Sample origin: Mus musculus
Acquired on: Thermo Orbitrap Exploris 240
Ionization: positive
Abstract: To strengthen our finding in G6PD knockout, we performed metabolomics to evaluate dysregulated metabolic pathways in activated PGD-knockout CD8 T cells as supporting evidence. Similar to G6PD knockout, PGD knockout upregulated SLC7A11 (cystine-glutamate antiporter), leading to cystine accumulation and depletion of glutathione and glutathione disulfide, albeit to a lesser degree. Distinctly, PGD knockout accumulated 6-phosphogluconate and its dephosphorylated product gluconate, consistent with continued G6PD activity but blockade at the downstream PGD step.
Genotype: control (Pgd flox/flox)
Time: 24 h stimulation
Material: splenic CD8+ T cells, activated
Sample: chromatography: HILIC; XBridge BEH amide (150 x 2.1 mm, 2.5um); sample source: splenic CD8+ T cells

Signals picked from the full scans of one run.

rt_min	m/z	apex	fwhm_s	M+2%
12.95	162.112	4.7e7	9	1
12.95	203.139	7.2e5	9	2
12.97	300.202	1.6e6	65	-
12.97	194.102	1.2e6	13	-
12.97	132.102	1.1e6	11	-
12.97	256.175	9.7e5	57	-
12.97	151.096	8.5e5	38	-
12.99	146.092	1.8e6	9	13
12.99	129.066	1.8e6	4	1
12.99	344.228	8.7e5	65	-
12.99	161.092	7.5e5	7	-
13.01	355.011	1.7e6	6	55
13.03	195.123	5.1e6	35	-
13.03	239.149	3.9e6	105	-
13.05	147.076	2.1e7	4	-
13.09	148.060	5.7e7	7	-
13.09	130.050	3.2e7	7	1
13.09	169.058	1.6e6	7	-
13.09	150.067	9.0e5	7	-
13.11	147.076	3.7e7	13	-
13.11	170.092	9.8e5	11	-
13.15	169.058	2.3e6	7	-
13.17	133.061	2.6e6	8	-
13.17	148.079	1.7e6	9	-
13.22	134.045	2.5e6	5	-
13.24	130.050	2.1e7	11	-
13.24	203.114	4.5e6	7	1
13.26	229.155	1.0e6	8	-
13.29	249.986	2.7e6	20	-
13.29	306.075	2.5e6	8	3
13.29	177.033	1.8e6	6	3
13.29	608.089	1.1e6	7	-
13.29	251.981	1.1e6	18	-
13.33	130.050	4.1e6	11	-
13.33	134.045	3.9e6	12	1
13.36	146.118	5.4e6	6	2
13.38	216.063	1.8e6	6	-
13.38	336.088	1.8e6	8	3
13.40	258.110	1.0e8	7	1
13.40	362.084	7.7e5	7	-
13.40	135.102	7.7e5	11	-
13.42	280.092	1.0e6	7	-
13.45	176.103	1.2e6	15	-
13.45	584.089	1.1e6	7	-
13.45	151.096	7.9e5	20	-
13.45	159.076	7.6e5	12	-
13.47	160.133	6.0e6	8	-
13.47	161.092	1.4e6	7	-
13.47	144.982	9.9e5	21	-
13.52	132.066	8.1e5	12	-
13.55	198.089	2.5e6	7	-
13.55	664.116	2.4e6	8	13
13.58	428.036	7.1e5	16	8
13.61	322.070	7.4e5	8	3
13.63	148.060	1.2e6	6	-
13.63	132.066	8.4e5	6	-
13.66	130.050	1.2e6	10	-
13.66	134.045	9.1e5	8	-
13.71	483.015	1.1e6	8	45
13.71	427.095	1.0e6	8	8
13.71	132.066	7.6e5	19	-
13.73	508.002	1.3e7	8	12
13.73	669.079	3.0e6	7	48
13.73	186.016	2.1e6	9	2
13.73	613.159	1.6e6	7	7
13.75	170.057	3.0e7	8	1
13.75	256.175	9.1e5	14	-
13.77	502.002	3.7e6	7	15
13.77	484.976	2.1e6	8	15
13.77	339.108	1.8e6	7	-
13.77	247.094	1.1e6	7	7
13.77	248.035	7.7e5	10	-
13.79	195.123	5.2e6	25	-
13.79	239.149	3.5e6	56	-
13.79	151.096	9.5e5	54	-
13.81	483.992	1.7e6	9	10
13.84	156.042	1.3e6	9	-
14.01	184.073	1.9e8	11	1
14.01	206.055	1.9e6	9	-
14.01	286.087	1.6e6	12	-
14.03	367.139	1.2e7	8	2
14.03	427.106	9.0e5	8	-
14.06	262.051	4.7e6	13	4
14.06	184.069	1.3e6	7	-
14.10	132.102	8.4e5	9	-
14.10	240.180	7.0e5	28	-
14.12	195.123	5.1e6	29	-
14.17	132.102	7.1e5	11	-
14.19	144.982	1.6e6	6	45
14.30	144.982	1.5e6	25	-
14.36	132.102	6.8e5	7	-
14.61	173.057	1.3e6	7	6
14.61	189.052	1.0e6	9	-
14.70	189.052	1.2e6	19	5
14.74	136.940	6.5e6	10	-
14.88	138.938	1.4e6	11	-
14.94	233.078	5.1e6	38	-
14.94	174.896	1.0e6	23	-
14.94	160.901	9.9e5	15	-
14.99	176.875	2.4e7	19	21
14.99	232.842	2.1e6	24	30
14.99	212.852	1.3e6	29	-
14.99	365.157	7.6e5	40	7
15.01	136.940	1.1e7	16	16
15.01	234.917	3.0e6	21	23
15.01	314.787	1.8e6	23	-
15.01	174.896	9.9e5	11	-
15.01	276.832	8.9e5	22	28
15.01	376.788	7.7e5	22	35
15.04	321.131	2.0e6	39	1
15.06	136.940	1.0e7	7	-
15.08	277.105	4.4e6	39	-
15.09	189.052	8.5e5	13	-
15.13	144.927	6.8e5	3	-
15.15	298.813	1.1e6	8	27
15.17	216.868	1.4e6	9	-
15.18	160.901	9.8e6	10	15
15.18	218.943	2.2e6	11	13
15.18	282.840	1.2e6	8	21
15.18	128.953	1.1e6	3	-
15.20	200.894	1.5e6	8	-
15.22	144.927	9.5e6	6	-
15.24	202.969	3.0e6	5	-
15.24	217.105	2.9e6	7	-
15.24	266.866	1.7e6	9	12
15.24	300.946	8.8e5	9	12
15.24	120.966	7.7e5	8	-
15.24	306.858	6.9e5	7	-
15.26	186.995	7.5e6	4	-
15.27	144.927	1.0e7	7	7
15.27	184.920	2.1e6	10	-
15.29	250.892	3.1e6	11	5
15.29	290.884	1.3e6	9	-
15.29	356.856	7.9e5	9	-
15.31	202.969	3.6e6	13	6
15.31	120.966	8.6e5	12	-
15.32	128.953	3.1e7	6	-
15.32	242.962	2.6e6	16	5
15.32	266.923	1.8e6	13	5
15.32	332.895	7.8e5	13	7
15.34	284.973	5.2e6	21	6
15.34	348.926	6.8e5	13	-
15.36	340.882	1.3e6	17	-
15.37	128.953	3.7e7	4	-
15.37	234.918	7.0e6	20	-
15.37	308.934	1.8e6	19	6
15.37	366.976	1.5e6	24	7
15.40	390.937	1.0e6	20	-
15.42	448.979	8.6e5	29	-
15.43	128.953	4.5e7	6	-
15.46	128.953	4.7e7	3	-
15.49	186.990	6.8e5	13	-
15.56	144.985	4.2e6	14	-
15.59	128.954	5.1e7	9	-
15.63	668.895	8.0e5	19	-
15.65	586.892	1.2e6	21	-
15.65	268.989	1.0e6	12	-
15.65	542.928	8.8e5	22	-
15.65	186.990	8.0e5	20	-
15.65	254.983	6.8e5	22	-
15.68	157.084	6.8e6	32	-
15.68	516.987	1.6e6	19	-
15.68	574.911	1.1e6	18	-
15.68	482.907	7.8e5	23	-
15.69	458.946	2.2e6	20	-
15.69	622.952	1.8e6	18	-
15.69	533.910	1.6e6	18	-
15.69	632.953	1.3e6	14	-
15.69	472.997	1.3e6	20	-
15.69	646.913	8.2e5	19	-
15.69	539.470	7.6e5	14	-
15.69	624.931	7.6e5	19	-
15.69	728.916	7.4e5	19	-
15.69	738.918	7.1e5	14	-
15.71	268.998	1.4e8	22	1
15.71	186.995	1.1e8	24	1
15.71	351.002	3.7e7	20	2
15.71	226.988	3.3e7	26	-
15.71	433.005	3.3e7	18	2
15.71	292.960	3.2e7	23	1
15.71	374.963	2.3e7	22	2
15.71	515.008	1.8e7	16	3
15.71	620.973	8.2e6	16	3
15.71	597.011	7.9e6	16	4
15.71	562.931	5.0e6	18	2
15.71	144.985	4.9e6	12	-
15.71	702.976	4.3e6	15	4
15.71	679.015	3.9e6	15	-
15.71	644.934	3.8e6	17	2
15.71	496.959	3.7e6	20	-
15.71	509.948	3.4e6	16	-
15.71	497.968	3.3e6	14	-
15.71	414.956	3.3e6	24	-
15.71	540.949	2.4e6	19	-
15.71	521.929	2.2e6	15	-
15.71	726.937	2.2e6	16	-
15.71	591.952	2.0e6	15	-
15.71	526.989	1.9e6	12	-
15.71	784.979	1.8e6	14	-
15.71	578.962	1.8e6	19	-
